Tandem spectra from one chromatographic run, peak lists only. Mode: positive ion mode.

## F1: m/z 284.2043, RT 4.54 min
VS, above 50% of base peak: 159.068; 175.064; 186.060; 284.204 | S, 20-50%: 146.061; 172.076; 184.075; 188.069; 198.092 | M, 5-20%: 147.068; 156.081; 158.058; 160.074; 162.054; 168.081; 173.088; 174.061; 176.071; 183.075; 185.082; 187.090; 199.104; 201.084; 202.087; 212.110; 226.119; 228.134; 240.145 | W, below 5%: 137.039; 144.077; 145.047; 157.086; 161.074; 189.073; 200.092; 213.115

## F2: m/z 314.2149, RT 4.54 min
VS, above 50% of base peak: 314.211 | S, 20-50%: 159.068; 184.075 | M, 5-20%: 146.064; 158.061; 160.074; 172.075; 174.053; 175.063; 176.067; 185.086; 186.091; 188.073; 196.073; 210.096; 286.179 | W, below 5%: 130.064; 143.073; 147.073; 161.082; 162.058; 173.079; 189.078; 197.083; 198.089; 200.101; 202.086; 212.109; 216.107; 252.137; 270.181; 272.165; 283.178; 296.203; 300.214; 312.200

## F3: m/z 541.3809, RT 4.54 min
VS, above 50% of base peak: 270.186; 272.202 | S, 20-50%: 271.189 | M, 5-20%: 273.205 | W, below 5%: 185.084

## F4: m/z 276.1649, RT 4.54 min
VS, above 50% of base peak: 273.206; 274.199 | S, 20-50%: 160.071; 173.078; 175.063 | M, 5-20%: 159.068; 161.076; 172.073; 176.068; 188.069; 276.162 | W, below 5%: 146.062; 147.068

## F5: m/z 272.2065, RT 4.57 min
VS, above 50% of base peak: 272.204 | S, 20-50%: 159.070 | M, 5-20%: 172.077; 184.077; 185.084; 270.187 | W, below 5%: 158.062; 160.073; 168.082; 173.081; 186.090

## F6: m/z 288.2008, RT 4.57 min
VS, above 50% of base peak: 288.199 | M, 5-20%: 159.069; 162.056; 172.076; 175.063; 186.088 | W, below 5%: 120.044; 130.063; 144.045; 146.061; 147.067; 158.060; 160.071; 163.059; 173.080; 176.070; 187.093; 188.072; 198.092; 200.104; 214.124; 270.186; 286.185

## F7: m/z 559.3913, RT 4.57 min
VS, above 50% of base peak: 272.202; 288.196 | S, 20-50%: 270.187 | M, 5-20%: 273.208; 289.200 | W, below 5%: 271.191; 284.209; 286.181

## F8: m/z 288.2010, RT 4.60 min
VS, above 50% of base peak: 288.198 | S, 20-50%: 159.069 | M, 5-20%: 162.055; 172.076; 175.063; 186.090 | W, below 5%: 144.045; 146.061; 147.069; 158.060; 160.071; 173.081; 176.069; 187.093; 188.072; 200.105; 214.123; 242.157; 270.186; 286.183

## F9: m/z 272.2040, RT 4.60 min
VS, above 50% of base peak: 272.202 | S, 20-50%: 159.068; 270.185 | M, 5-20%: 172.076; 175.062; 184.077; 185.082 | W, below 5%: 130.067; 147.065; 158.061; 160.072; 168.081; 173.080; 174.082; 186.082; 187.096; 188.071; 198.093; 201.077

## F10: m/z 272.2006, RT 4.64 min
VS, above 50% of base peak: 159.068; 272.199 | S, 20-50%: 172.076; 175.060; 184.076; 186.059; 270.186 | M, 5-20%: 146.059; 147.067; 168.084; 169.086; 173.080; 174.061; 185.084; 188.067; 198.100; 202.090 | W, below 5%: 145.078; 158.058; 160.061; 161.081; 176.037; 177.045; 183.069; 187.066; 199.083; 200.080; 201.084; 214.124; 244.143

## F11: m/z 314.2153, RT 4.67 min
VS, above 50% of base peak: 314.212 | S, 20-50%: 159.069; 172.077 | M, 5-20%: 146.060; 158.060; 160.072; 162.056; 173.082; 175.062; 176.070; 184.075; 185.081; 186.089; 188.072; 196.076; 198.091; 212.104; 296.198; 312.201 | W, below 5%: 129.070; 156.068; 161.079; 171.069; 174.056; 183.075; 189.080; 199.098; 201.113; 210.092; 211.095; 216.100; 221.101; 224.108; 240.137; 254.154; 297.204

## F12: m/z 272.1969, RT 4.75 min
VS, above 50% of base peak: 184.074; 185.083; 270.187 | S, 20-50%: 159.067; 172.078; 175.060 | M, 5-20%: 93.069; 120.044; 146.058; 149.168; 160.070; 174.058; 176.074; 183.078; 186.075; 188.079; 189.086; 200.105; 201.062; 202.108; 244.165

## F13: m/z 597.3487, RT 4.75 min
VS, above 50% of base peak: 298.218; 312.197 | S, 20-50%: 299.218 | M, 5-20%: 153.062; 171.061; 171.136; 172.079; 175.060; 184.079; 185.084; 189.016; 202.099; 223.039; 244.055; 245.032; 245.122; 281.304; 284.209; 286.197; 287.166; 296.119; 296.205; 300.230; 310.174; 313.194; 314.199; 315.211; 320.103; 329.129; 337.191; 378.124; 383.160; 409.185; 545.349; 562.297; 563.295

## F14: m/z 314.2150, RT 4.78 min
VS, above 50% of base peak: 314.213 | S, 20-50%: 159.069; 172.077 | M, 5-20%: 158.063; 160.075; 162.053; 174.057; 175.063; 176.067; 184.076; 185.084; 186.086; 188.071; 198.094; 216.102; 296.208 | W, below 5%: 130.066; 131.069; 132.046; 146.061; 173.084; 196.077; 197.084; 199.093; 200.102; 202.090; 210.091; 212.107; 217.111; 224.110; 226.129; 230.115; 231.113; 240.135; 297.206; 312.221

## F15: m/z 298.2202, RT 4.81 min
VS, above 50% of base peak: 298.217 | S, 20-50%: 159.068; 172.075 | M, 5-20%: 173.077; 175.063; 183.067; 184.076; 185.084; 198.090; 296.203 | W, below 5%: 145.050; 146.059; 158.060; 160.073; 170.061; 174.054; 176.062; 186.088; 187.104; 188.064; 196.079; 197.081; 199.099; 200.099; 202.091; 210.092; 211.097; 212.110; 214.094; 225.115; 226.121; 268.173; 276.154

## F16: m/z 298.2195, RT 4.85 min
VS, above 50% of base peak: 159.068; 298.219 | S, 20-50%: 172.075; 184.074; 296.200 | M, 5-20%: 160.073; 173.080; 175.061; 185.081; 186.089; 196.076; 198.092 | W, below 5%: 120.044; 128.065; 131.063; 146.062; 156.081; 161.073; 172.156; 188.073; 200.091; 209.090; 210.093; 211.098; 224.116; 251.115; 291.977

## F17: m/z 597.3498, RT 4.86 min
VS, above 50% of base peak: 314.211 | M, 5-20%: 141.052; 162.996; 184.045; 203.024; 254.185; 286.204; 296.130; 298.202; 312.203; 315.206; 369.681 | W, below 5%: 107.049; 110.976; 153.109; 172.079; 173.000; 186.082; 216.107; 263.118; 270.149; 275.053; 281.144; 288.199; 289.206; 296.207; 296.305; 299.231; 300.235; 305.115; 310.198; 320.171; 329.124; 339.278; 347.166; 407.219

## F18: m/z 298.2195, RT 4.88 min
VS, above 50% of base peak: 298.218 | S, 20-50%: 159.070 | M, 5-20%: 160.073; 172.075; 184.076; 185.085; 186.086 | W, below 5%: 69.071; 104.057; 130.067; 146.059; 147.065; 158.060; 161.074; 168.078; 169.087; 170.078; 173.082; 174.058; 175.068; 183.068; 188.066; 198.091; 200.029; 200.110; 202.099; 208.124; 210.090; 212.106; 214.072; 225.119; 240.139; 244.174; 259.220; 268.810; 296.200

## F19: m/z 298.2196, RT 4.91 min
VS, above 50% of base peak: 298.217 | S, 20-50%: 159.068; 184.077 | M, 5-20%: 172.077; 173.085; 185.083; 186.091 | W, below 5%: 105.041; 120.051; 130.071; 144.051; 145.070; 158.060; 160.071; 167.074; 168.080; 168.884; 172.219; 174.058; 175.062; 181.082; 183.070; 187.090; 195.048; 198.100; 199.088; 200.074; 201.112; 202.099; 210.094; 212.109; 242.107; 257.202; 279.213; 284.188; 296.202

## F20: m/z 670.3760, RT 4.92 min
VS, above 50% of base peak: 381.260 | S, 20-50%: 171.138; 315.111; 503.243; 527.318 | M, 5-20%: 85.027; 111.043; 113.067; 129.056; 135.113; 147.073; 153.129; 169.051; 173.009; 185.011; 186.048; 203.029; 211.130; 221.026; 227.094; 263.041; 275.128; 297.954; 300.143; 305.126; 317.126; 333.112; 336.127; 357.194; 378.148; 382.260; 391.187; 392.158; 409.168; 537.223; 556.238

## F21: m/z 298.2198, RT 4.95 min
VS, above 50% of base peak: 298.218 | S, 20-50%: 159.069; 184.076; 185.085 | M, 5-20%: 172.075; 186.089; 198.093; 296.202 | W, below 5%: 130.064; 145.039; 146.057; 156.076; 158.062; 160.075; 166.062; 168.080; 173.084; 176.074; 183.069; 187.093; 199.088; 200.080; 210.089; 211.102; 212.104; 216.069

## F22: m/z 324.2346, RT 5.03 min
VS, above 50% of base peak: 172.075; 199.091 | S, 20-50%: 146.029; 159.070; 173.080; 184.074; 198.089; 221.054; 227.113 | M, 5-20%: 89.977; 98.971; 120.044; 127.043; 135.121; 144.051; 158.969; 167.921; 168.073; 177.032; 183.083; 185.084; 186.094; 188.088; 190.030; 191.036; 193.024; 195.030; 197.083; 200.106; 212.106; 233.078; 238.136; 242.157; 285.285; 322.147

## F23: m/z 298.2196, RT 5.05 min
VS, above 50% of base peak: 298.217 | S, 20-50%: 159.067; 184.076 | M, 5-20%: 168.081; 172.076; 185.082; 186.088; 198.089 | W, below 5%: 93.063; 111.043; 130.061; 143.073; 158.055; 160.072; 173.081; 175.062; 182.096; 183.086; 187.101; 189.071; 189.191; 194.114; 199.101; 200.101; 219.031; 226.096; 228.132; 228.787; 229.163; 247.081; 257.836; 276.874

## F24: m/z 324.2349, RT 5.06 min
VS, above 50% of base peak: 172.075; 198.090 | S, 20-50%: 70.991; 159.072; 184.076; 185.082; 190.033 | M, 5-20%: 98.971; 120.044; 146.031; 160.087; 166.169; 173.073; 178.033; 180.050; 182.096; 183.112; 186.094; 190.095; 191.030; 199.102; 200.066; 200.136; 212.113; 217.035; 224.021; 224.101; 240.137; 241.116; 254.144; 279.234

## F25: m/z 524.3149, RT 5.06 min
VS, above 50% of base peak: 381.259 | S, 20-50%: 211.130; 357.189 | M, 5-20%: 124.079; 135.118; 137.121; 153.131; 154.140; 187.066; 205.015; 225.138; 245.110; 251.125; 270.170; 276.164; 285.166; 293.176; 305.137; 314.222; 349.176; 353.668; 358.190; 495.898; 497.844 | W, below 5%: 329.789; 433.231

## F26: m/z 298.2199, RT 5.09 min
VS, above 50% of base peak: 298.218 | S, 20-50%: 184.077; 185.085 | M, 5-20%: 159.069; 172.077; 186.090 | W, below 5%: 160.070; 168.080; 173.084; 175.058; 198.091; 212.111

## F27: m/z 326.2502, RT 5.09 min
VS, above 50% of base peak: 326.248 | S, 20-50%: 172.075; 198.095; 324.233 | M, 5-20%: 144.046; 159.069; 160.077; 173.080; 184.077; 185.085; 186.089; 199.094; 200.113 | W, below 5%: 120.044; 121.045; 147.058; 154.065; 158.062; 168.081; 187.101; 196.080; 197.083; 199.903; 202.072; 206.026; 206.234; 207.123; 210.090; 213.110; 216.112; 226.121; 227.103; 239.831; 260.011; 279.075; 310.217

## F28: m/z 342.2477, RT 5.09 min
VS, above 50% of base peak: 158.059; 159.066 | S, 20-50%: 91.045; 156.084; 160.075; 162.054; 172.073; 184.075; 186.100; 244.138; 340.237 | M, 5-20%: 95.047; 109.104; 145.047; 153.125; 161.082; 163.078; 175.066; 187.057; 190.086; 196.078; 200.113; 209.090; 238.128; 242.127; 282.996; 299.154; 324.207; 325.244

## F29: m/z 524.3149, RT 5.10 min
VS, above 50% of base peak: 211.131; 357.194; 381.258 | S, 20-50%: 153.126 | M, 5-20%: 85.023; 101.055; 124.990; 128.983; 169.047; 171.144; 183.086; 196.100; 221.121; 222.031; 245.022; 246.051; 263.052; 283.071; 283.307; 287.107; 298.223; 299.221; 301.142; 305.120; 317.122; 326.314; 331.162; 335.123; 355.169; 358.190; 371.264; 374.229; 382.262; 409.174; 416.221; 417.445

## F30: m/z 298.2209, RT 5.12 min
VS, above 50% of base peak: 298.218 | S, 20-50%: 159.069; 172.077; 184.077; 185.085 | M, 5-20%: 168.082; 186.090 | W, below 5%: 158.064; 160.072; 173.082; 198.092; 199.099

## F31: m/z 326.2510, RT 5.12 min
VS, above 50% of base peak: 324.231; 326.247 | S, 20-50%: 172.075; 184.076; 198.095 | M, 5-20%: 159.070; 160.076; 173.081; 185.081; 186.093; 197.083; 199.099; 200.101; 214.125 | W, below 5%: 110.105; 120.044; 130.064; 146.058; 156.073; 158.062; 162.063; 169.091; 171.896; 182.100; 187.102; 210.092; 212.113; 225.108; 226.010; 235.127; 242.157; 256.176; 282.214; 284.252

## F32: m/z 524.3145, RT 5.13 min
VS, above 50% of base peak: 211.130; 357.189; 381.261 | S, 20-50%: 153.130 | M, 5-20%: 86.031; 109.104; 123.115; 135.117; 142.997; 161.058; 169.041; 171.131; 172.146; 179.021; 182.992; 185.093; 215.096; 221.026; 227.103; 245.116; 263.052; 265.124; 288.113; 300.236; 305.115; 309.159; 311.123; 321.153; 323.132; 340.112; 341.277; 373.232; 397.211; 409.178; 453.253; 465.246

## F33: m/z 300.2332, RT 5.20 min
VS, above 50% of base peak: 172.075; 184.075; 298.217 | S, 20-50%: 147.042; 159.073; 160.072; 168.081; 173.078; 185.079; 186.083 | M, 5-20%: 121.094; 131.069; 146.070; 174.058; 175.060; 177.082; 179.055; 184.183; 202.101; 215.105; 228.113; 256.181; 298.086; 298.361

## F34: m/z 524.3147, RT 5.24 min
VS, above 50% of base peak: 211.130; 357.189; 381.262 | S, 20-50%: 187.058 | M, 5-20%: 71.045; 109.103; 134.995; 153.121; 169.046; 171.139; 177.014; 185.011; 209.081; 212.143; 221.101; 227.100; 229.154; 245.036; 245.109; 259.169; 263.116; 285.274; 287.118; 305.124; 352.256; 355.193; 358.202; 373.221; 374.143; 395.168; 397.223; 402.820; 415.233; 433.258; 434.254; 504.236

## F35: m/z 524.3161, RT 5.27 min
VS, above 50% of base peak: 211.132; 357.188; 381.259 | M, 5-20%: 85.026; 136.115; 153.132; 169.051; 171.138; 187.061; 201.004; 221.111; 245.040; 245.109; 291.138; 331.213; 337.197; 358.202; 415.237 | W, below 5%: 155.127; 158.993; 171.011; 172.138; 173.017; 183.069; 199.101; 203.028; 209.081; 260.154; 281.132; 287.116; 301.131; 305.128; 331.139; 379.145; 440.867; 467.282

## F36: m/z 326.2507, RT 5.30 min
VS, above 50% of base peak: 326.249 | S, 20-50%: 159.067; 172.077; 173.083; 324.232 | M, 5-20%: 160.073; 184.075; 185.085; 186.092; 198.093; 199.101 | W, below 5%: 145.055; 146.055; 168.081; 174.071; 175.063; 177.039; 183.072; 187.023; 188.062; 190.026; 206.023; 210.093; 211.125; 214.128; 224.110; 225.111; 226.115; 240.144; 255.152; 256.181; 257.176; 296.207

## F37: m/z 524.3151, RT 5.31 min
VS, above 50% of base peak: 211.130; 357.189; 381.258 | S, 20-50%: 153.127 | M, 5-20%: 69.066; 85.029; 135.113; 146.996; 159.001; 161.009; 171.139; 187.058; 227.092; 245.034; 245.105; 281.126; 287.113; 305.127; 329.158; 382.268; 415.235; 433.250; 443.736 | W, below 5%: 154.136; 203.030; 214.041; 221.111; 228.103; 252.856; 269.108; 301.131; 313.308; 317.118; 335.123; 373.163; 389.789

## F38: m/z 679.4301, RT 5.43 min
VS, above 50% of base peak: 153.126; 171.139; 181.158 | S, 20-50%: 135.116; 163.147; 199.170 | M, 5-20%: 85.019; 95.085; 107.086; 111.120; 115.109; 121.105; 125.100; 129.058; 139.106; 147.072; 153.062; 154.134; 161.061; 182.163; 189.147; 193.086; 195.062; 217.180; 230.110; 239.090; 275.123; 293.127; 369.297; 377.169; 381.262; 395.028; 409.190; 455.140; 478.244 | W, below 5%: 111.043

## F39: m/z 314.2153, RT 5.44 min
VS, above 50% of base peak: 175.062; 314.217 | S, 20-50%: 186.062; 188.075 | M, 5-20%: 104.063; 118.062; 143.081; 146.060; 147.068; 158.062; 160.072; 162.062; 174.054; 175.182; 176.065; 185.075; 187.058; 189.081; 196.073; 214.078; 216.102; 260.062; 268.256; 272.238; 277.915; 312.223 | W, below 5%: 145.055; 156.081; 296.325

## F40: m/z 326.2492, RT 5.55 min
VS, above 50% of base peak: 326.249 | S, 20-50%: 172.074; 184.077 | M, 5-20%: 134.100; 137.009; 146.024; 148.023; 156.081; 158.062; 159.062; 160.072; 168.078; 173.084; 180.046; 181.039; 181.142; 185.086; 186.097; 190.037; 191.022; 196.243; 199.056; 203.024; 203.097; 207.058; 209.081; 214.125; 227.103; 229.163; 245.121; 248.134; 253.109; 268.152; 313.172; 324.244

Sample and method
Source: Pseudomonas aeruginosa
Mass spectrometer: microTOF LC
Sample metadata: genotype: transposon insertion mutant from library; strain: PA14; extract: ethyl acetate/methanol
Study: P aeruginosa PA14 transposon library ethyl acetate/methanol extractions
